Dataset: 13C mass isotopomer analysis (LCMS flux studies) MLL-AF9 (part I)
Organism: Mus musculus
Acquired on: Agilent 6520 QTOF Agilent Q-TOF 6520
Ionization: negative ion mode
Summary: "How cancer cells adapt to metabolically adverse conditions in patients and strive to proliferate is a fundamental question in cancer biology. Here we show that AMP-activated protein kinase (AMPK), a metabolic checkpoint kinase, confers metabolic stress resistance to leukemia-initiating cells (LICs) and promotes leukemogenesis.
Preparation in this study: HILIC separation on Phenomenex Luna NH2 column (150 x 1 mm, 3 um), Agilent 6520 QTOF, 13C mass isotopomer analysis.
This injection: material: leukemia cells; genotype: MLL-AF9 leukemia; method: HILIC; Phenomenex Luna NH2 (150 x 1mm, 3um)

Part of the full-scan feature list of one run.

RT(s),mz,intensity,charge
1079,407.009,2.7e3,-
1079,480.969,1.7e3,-
1079,488.266,1.4e3,-
1079,830.025,1.4e3,-
1080,158.923,3.4e3,-
1080,476.924,2.3e3,-
1080,441.953,2.1e3,-
1081,448.003,5.8e3,1
1081,430.035,5.1e3,1
1081,408.010,3.1e3,-
1081,891.004,2.2e3,1
1081,597.867,1.3e3,-
1082,483.975,6.0e3,1
1082,521.935,4.3e3,1
1082,853.051,3.8e3,1
1082,158.925,3.1e3,-
1082,201.025,1.8e3,-
1082,541.938,1.8e3,-
1082,595.868,1.8e3,-
1082,561.953,1.7e3,-
1082,928.959,1.5e3,1
1082,504.993,1.4e3,-
1082,966.919,1.4e3,1
1082,467.986,1.3e3,-
1082,134.045,1.3e3,-
1082,431.182,1.3e3,-
1083,383.999,1.5e3,-
1084,611.843,2.9e3,1
1084,830.355,2.4e3,3
1084,192.959,1.4e3,-
1084,508.010,1.3e3,-
1085,136.935,2.0e3,-
1085,466.984,1.3e3,-
1088,470.255,4.3e3,-
1088,325.031,3.3e3,1
1088,331.104,2.6e3,-
1088,517.271,1.6e3,-
1089,388.130,2.4e3,-
1089,664.322,1.5e3,-
1089,502.254,1.2e3,-
1089,128.893,1.2e3,-
1090,527.276,1.4e3,-
1090,261.057,1.3e3,-
1091,533.172,1.6e3,-
1091,304.064,1.4e3,-
1092,249.033,3.7e3,-
1092,327.032,1.8e3,-
1092,347.089,1.6e3,-
1093,235.180,1.5e3,-
1095,160.840,2.4e3,-
1096,174.948,2.0e3,-
1097,332.914,4.2e3,-
1097,192.956,1.3e3,-
1098,379.907,1.4e3,-
1099,314.903,2.6e3,1
1100,210.932,1.8e3,-
1100,128.891,1.6e3,-
1102,195.809,1.4e3,-
1105,112.896,2.4e3,-
1105,198.952,1.8e3,-
1106,314.904,2.7e3,-
1106,261.058,1.3e3,-
1107,311.910,1.6e3,-
1107,275.934,1.6e3,-
1107,389.118,1.5e3,-
1109,329.920,2.5e3,-
1109,174.950,2.1e3,-
1109,307.075,2.0e3,-
1110,312.906,5.2e3,-
1110,380.904,2.8e3,-
1114,108.901,2.1e3,-
1115,618.235,1.3e3,1
1116,255.233,2.1e3,-
1116,344.030,1.8e3,-
1116,207.068,1.6e3,-
1116,346.066,1.6e3,-
1116,174.954,1.5e3,-
1117,325.030,2.9e3,-
1117,304.061,1.4e3,-
1117,288.066,1.3e3,-
1117,327.029,1.3e3,-
1118,368.997,1.8e3,-
1118,317.095,1.6e3,-
1119,805.984,4.5e3,1
1119,346.060,2.2e3,-
1119,484.046,2.0e3,-
1120,119.035,3.0e3,-
1120,208.534,2.7e3,-
1120,522.033,2.3e3,-
1120,573.954,2.2e3,1
1120,808.118,1.7e3,1
1120,283.263,1.7e3,-
1120,141.015,1.6e3,-
1120,514.289,1.2e3,-
1121,260.512,1.5e3,-
1121,431.175,1.2e3,-
1122,231.032,1.4e3,-
1122,423.093,1.4e3,-
1123,376.943,5.8e3,1
1123,378.950,2.7e3,-
